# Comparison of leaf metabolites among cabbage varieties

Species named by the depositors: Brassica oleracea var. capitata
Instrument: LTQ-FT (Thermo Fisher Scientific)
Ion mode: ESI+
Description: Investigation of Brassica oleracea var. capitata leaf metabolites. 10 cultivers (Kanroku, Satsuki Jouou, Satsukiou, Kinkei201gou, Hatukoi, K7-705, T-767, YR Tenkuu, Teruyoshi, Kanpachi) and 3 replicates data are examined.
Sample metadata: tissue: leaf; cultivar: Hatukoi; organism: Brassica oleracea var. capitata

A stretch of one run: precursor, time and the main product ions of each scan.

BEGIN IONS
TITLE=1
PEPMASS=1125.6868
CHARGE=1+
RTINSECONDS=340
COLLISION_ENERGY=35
1107.6371 312
1106.5885 229
1097.6401 38
1096.6017 24
1068.6880 13
1067.6299 965
1066.5996 999
1063.7875 15
1039.6320 43
1038.7112 30
996.6060 65
995.6770 55
994.9485 23
949.6279 13
900.5312 13
899.6046 16
865.5999 14
864.4435 16
END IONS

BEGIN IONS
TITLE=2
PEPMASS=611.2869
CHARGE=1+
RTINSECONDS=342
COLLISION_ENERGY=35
579.3174 244
578.2005 248
450.2006 529
449.2466 999
448.3965 544
438.2134 61
437.2112 145
436.1951 82
399.3004 400
398.2287 833
397.2336 411
369.2734 113
367.2616 78
366.2380 112
365.2397 67
236.2046 66
196.1544 78
195.0699 150
END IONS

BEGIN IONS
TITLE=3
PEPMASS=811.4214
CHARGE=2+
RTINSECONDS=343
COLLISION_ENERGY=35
1222.6096 47
1221.5608 54
1166.5823 39
1165.5587 115
1164.5740 132
1065.4858 59
801.7083 53
794.1328 42
793.2046 68
788.8952 50
788.2089 159
737.4525 211
736.6470 999
723.1213 97
722.4149 49
680.9893 95
680.1415 416
666.1507 126
END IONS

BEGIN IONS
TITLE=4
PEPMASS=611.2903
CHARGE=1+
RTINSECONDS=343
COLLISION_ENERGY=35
579.2513 158
578.2978 225
450.2147 397
449.1786 999
448.1733 421
437.1863 130
436.1961 79
399.2855 318
398.2214 837
397.2402 379
369.2329 89
368.2756 65
367.3344 60
366.2351 89
365.2581 57
236.1183 63
196.0836 56
195.0476 130
END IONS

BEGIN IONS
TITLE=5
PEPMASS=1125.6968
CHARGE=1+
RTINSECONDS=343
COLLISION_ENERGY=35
1107.6324 221
1106.6429 259
1097.7136 31
1096.5842 40
1068.6068 12
1067.6362 855
1066.6936 999
1065.9796 138
1062.6659 14
1039.6409 38
1038.6697 31
996.6152 63
995.6781 94
994.6387 12
949.6093 12
900.5795 12
899.5671 20
864.4639 22
END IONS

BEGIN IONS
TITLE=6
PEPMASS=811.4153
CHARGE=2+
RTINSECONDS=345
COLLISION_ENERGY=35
1222.5769 91
1221.5295 115
1165.5449 197
1164.5376 260
1066.4728 67
1065.4247 124
994.4678 62
801.7131 106
793.9200 81
793.1552 131
788.1063 280
737.0013 999
736.3038 945
728.1104 67
722.6678 246
680.9686 145
680.0541 777
666.1360 212
END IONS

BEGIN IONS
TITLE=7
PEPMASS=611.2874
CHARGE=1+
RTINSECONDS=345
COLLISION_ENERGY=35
593.2397 49
579.2712 68
578.2352 291
450.1578 163
449.2374 999
448.2215 430
437.1577 145
436.2336 73
399.2579 166
398.2921 948
397.3152 453
369.3148 100
368.2460 59
366.2140 113
365.2424 64
236.2321 62
196.1739 61
195.1501 135
END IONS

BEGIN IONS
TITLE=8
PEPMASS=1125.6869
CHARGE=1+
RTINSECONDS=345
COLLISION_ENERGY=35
1107.6348 169
1106.6523 214
1097.6914 22
1096.5850 38
1067.6206 604
1066.6201 999
1063.7417 11
1062.6184 11
1039.6414 24
1038.7073 26
996.7346 38
995.7007 71
994.7991 13
950.6008 10
899.6709 12
865.5667 11
864.5021 21
END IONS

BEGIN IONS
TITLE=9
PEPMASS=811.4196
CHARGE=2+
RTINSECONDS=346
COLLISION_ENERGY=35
1222.5996 49
1221.6653 77
1165.5442 109
1164.5486 150
1066.5264 49
1065.4868 79
994.3685 43
794.1371 47
793.2111 69
788.5449 142
787.8447 78
737.4280 190
736.6190 999
728.0947 45
722.6516 134
680.5234 301
679.8288 256
666.0702 131
END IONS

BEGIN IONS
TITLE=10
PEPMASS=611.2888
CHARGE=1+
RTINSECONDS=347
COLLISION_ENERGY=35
579.2563 185
578.3257 235
450.2010 490
449.2382 999
448.2375 333
438.2551 69
437.1872 113
436.2026 72
399.2856 360
398.2960 872
397.2880 401
369.2878 95
368.2509 66
367.2452 67
366.2444 109
236.2344 68
196.0922 76
195.1054 142
END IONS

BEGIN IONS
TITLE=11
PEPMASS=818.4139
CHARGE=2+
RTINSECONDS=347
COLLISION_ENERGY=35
1222.5714 75
1221.6379 99
1165.5588 155
1164.5198 398
1066.4653 67
1065.4769 177
994.3686 96
801.3263 105
786.5774 999
777.9941 473
744.6413 81
736.5053 681
723.0228 66
722.2988 69
687.7162 97
680.4464 185
679.8331 287
666.1013 173
END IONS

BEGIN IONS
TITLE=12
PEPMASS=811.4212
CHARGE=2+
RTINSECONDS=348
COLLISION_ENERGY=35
1222.5073 73
1166.5642 57
1165.5181 114
1164.5986 86
1066.4915 59
1065.4637 38
802.3488 42
794.1691 39
793.4879 40
788.4043 173
736.9916 999
736.2809 100
728.5174 48
727.7346 36
722.7844 140
680.4937 465
679.7768 59
666.2413 100
END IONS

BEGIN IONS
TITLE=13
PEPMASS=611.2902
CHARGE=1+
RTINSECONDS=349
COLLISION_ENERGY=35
593.2532 43
579.2708 74
578.2304 309
450.1801 190
449.2509 999
448.2276 437
437.1934 140
436.2513 64
399.3072 157
398.2856 911
397.3132 406
369.2606 86
368.2736 59
366.2964 120
365.2732 56
236.1995 56
196.2419 59
195.1604 129
END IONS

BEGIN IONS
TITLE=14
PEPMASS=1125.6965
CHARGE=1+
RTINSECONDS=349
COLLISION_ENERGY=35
1107.6506 248
1106.6866 70
1097.6608 36
1068.6278 14
1067.5947 999
1066.5493 374
1063.7546 15
1039.6483 26
1038.6650 15
996.5859 60
995.6223 32
900.6792 10
865.4965 18
864.3826 17
END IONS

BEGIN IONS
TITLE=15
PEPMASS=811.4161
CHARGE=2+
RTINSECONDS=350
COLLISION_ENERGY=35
1221.5474 63
1165.5645 92
1164.5381 166
1066.5032 45
1065.4672 61
801.7581 50
793.2415 61
788.5704 119
787.8614 122
737.4226 149
736.6167 999
727.6713 45
723.0786 74
722.3615 62
680.9799 80
680.0817 493
666.4872 74
665.8184 73
END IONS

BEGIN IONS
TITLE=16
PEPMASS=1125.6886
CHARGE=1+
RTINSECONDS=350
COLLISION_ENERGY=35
1107.6339 310
1106.6145 211
1097.6995 47
1096.6809 35
1067.6541 999
1066.7982 991
1066.0669 196
1063.6377 21
1062.6034 15
1039.6089 44
1038.6624 31
996.6326 72
995.5874 65
949.7877 14
900.4584 14
899.4606 18
865.4702 13
864.5917 24
END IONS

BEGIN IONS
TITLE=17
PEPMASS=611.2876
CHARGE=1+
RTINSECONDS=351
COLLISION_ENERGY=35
593.2426 50
579.2469 70
578.2295 304
450.1948 164
449.2147 999
448.2482 410
437.2004 146
436.2476 71
399.2964 143
398.2542 973
397.2660 425
369.2570 89
368.2623 69
366.2346 124
365.2574 60
236.2400 58
196.1169 64
195.0868 138
END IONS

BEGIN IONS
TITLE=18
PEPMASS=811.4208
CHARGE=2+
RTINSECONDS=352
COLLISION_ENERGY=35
1222.5511 67
1166.5156 45
1165.5629 150
1164.5027 83
1066.5107 52
1065.5078 55
793.8133 63
793.1354 45
788.5355 142
787.8809 48
737.4658 254
736.7295 999
728.4158 45
723.4796 44
722.7862 104
680.9722 139
680.1976 415
666.1700 113
END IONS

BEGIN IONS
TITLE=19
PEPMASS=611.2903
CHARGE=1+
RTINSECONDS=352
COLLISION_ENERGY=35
593.2136 49
579.4056 103
578.3330 230
450.1710 278
449.2448 999
448.2419 397
437.2012 118
436.1846 69
399.2676 215
398.2639 877
397.2781 390
369.1950 91
368.2382 54
367.3900 47
366.2393 113
365.2441 66
196.1534 65
195.1496 141
END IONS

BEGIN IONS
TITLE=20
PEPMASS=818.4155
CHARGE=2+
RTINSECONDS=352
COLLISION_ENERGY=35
1358.6202 59
1222.6644 59
1221.5385 144
1165.5977 148
1164.5581 330
1065.4271 155
994.4348 61
801.0355 138
786.5776 999
778.0236 450
744.3390 59
737.0169 184
736.3592 434
722.4401 69
680.0319 440
666.4780 58
665.7781 117
472.2982 62
END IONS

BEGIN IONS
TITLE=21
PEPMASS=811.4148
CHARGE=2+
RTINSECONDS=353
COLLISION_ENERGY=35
1222.5037 90
1166.6357 52
1165.5842 215
1164.5868 66
1066.4897 93
1065.4891 51
802.1613 67
793.6480 88
789.0942 125
788.3454 152
737.4727 440
736.7814 999
728.1683 113
723.5162 57
722.8209 146
680.9776 175
680.1838 501
666.6248 114
END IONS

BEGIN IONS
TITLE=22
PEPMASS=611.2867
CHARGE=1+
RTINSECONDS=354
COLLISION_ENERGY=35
593.2328 55
579.3657 89
578.2903 262
450.2673 252
449.2350 999
448.1940 430
437.2137 141
436.3004 96
399.2953 214
398.2851 940
397.2712 446
369.2020 94
368.2365 55
366.2478 123
365.3603 49
236.2009 48
196.1956 67
195.0888 139
END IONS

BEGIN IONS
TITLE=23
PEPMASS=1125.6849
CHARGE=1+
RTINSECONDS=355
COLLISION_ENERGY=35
1107.6504 171
1106.6106 246
1097.6899 25
1096.6116 34
1067.6323 650
1066.6095 999
1063.7606 13
1062.6610 11
1039.6355 27
1038.7554 27
996.5797 42
995.6438 62
994.8340 15
949.6046 10
899.5939 15
882.5364 10
864.4956 22
END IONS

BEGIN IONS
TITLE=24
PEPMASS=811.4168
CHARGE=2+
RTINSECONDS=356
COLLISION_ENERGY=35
1222.5881 75
1221.5651 44
1166.6091 58
1165.5807 164
1164.5017 97
1066.4738 63
1065.4636 51
793.9166 51
788.9955 90
788.2650 205
737.4706 292
736.7035 999
727.8011 63
722.7405 132
680.9440 134
680.2062 491
666.8541 47
666.0938 154
END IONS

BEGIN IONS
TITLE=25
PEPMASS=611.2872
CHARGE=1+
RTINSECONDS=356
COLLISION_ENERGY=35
579.2799 218
578.2850 173
450.2305 635
449.2647 999
448.2251 364
438.2842 80
437.2164 142
436.2671 69
399.2305 447
398.2332 904
397.2036 391
369.2818 79
368.3684 79
367.2339 77
366.2277 119
237.2426 54
196.1624 81
195.0801 147
END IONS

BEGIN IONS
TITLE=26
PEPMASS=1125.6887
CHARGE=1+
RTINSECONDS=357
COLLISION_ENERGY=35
1107.6432 284
1106.6196 168
1097.7312 42
1096.6052 20
1068.6029 13
1067.6709 999
1066.7903 871
1066.0229 133
1063.6837 15
1039.6875 36
1038.7412 29
996.6489 73
995.5515 66
950.6835 13
949.5585 12
899.5098 19
865.4912 14
864.5992 20
END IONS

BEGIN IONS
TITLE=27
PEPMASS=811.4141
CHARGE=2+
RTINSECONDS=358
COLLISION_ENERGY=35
1222.5242 54
1166.4954 51
1165.4921 97
1164.5164 83
1067.5474 34
1066.4263 52
793.7681 100
789.0284 44
788.1767 113
737.5330 229
736.7190 999
728.6582 34
727.8393 40
722.6703 82
681.3910 37
680.4329 417
679.8200 112
666.1508 92
END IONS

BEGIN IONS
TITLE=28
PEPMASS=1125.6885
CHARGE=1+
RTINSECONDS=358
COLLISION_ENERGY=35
1107.6406 327
1106.6111 165
1097.5803 42
1096.5647 29
1068.5806 15
1067.6853 999
1066.8129 776
1066.0142 130
1063.6387 13
1062.6394 15
1039.5922 35
1038.5906 19
996.5829 85
995.5845 56
950.7042 10
899.4885 13
865.5767 14
864.4445 23
END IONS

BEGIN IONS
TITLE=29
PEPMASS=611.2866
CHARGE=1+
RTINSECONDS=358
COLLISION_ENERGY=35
593.2682 68
579.3929 145
578.2518 271
450.2269 356
449.2289 999
448.2241 437
437.2323 120
436.2204 80
399.2147 250
398.2372 950
397.2405 436
369.1695 76
367.2769 56
366.2568 119
365.3525 65
236.2025 57
196.1965 79
195.2018 130
END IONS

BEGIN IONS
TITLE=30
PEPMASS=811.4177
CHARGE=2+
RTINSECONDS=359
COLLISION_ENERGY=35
1222.5054 43
1221.5264 56
1165.5704 88
1164.5419 148
1066.5142 37
1065.4951 54
801.7057 54
794.0023 35
793.2562 72
788.9184 41
788.1502 171
737.4483 175
736.5841 999
727.8892 52
722.5936 98
680.9536 68
680.0862 438
666.1232 117
END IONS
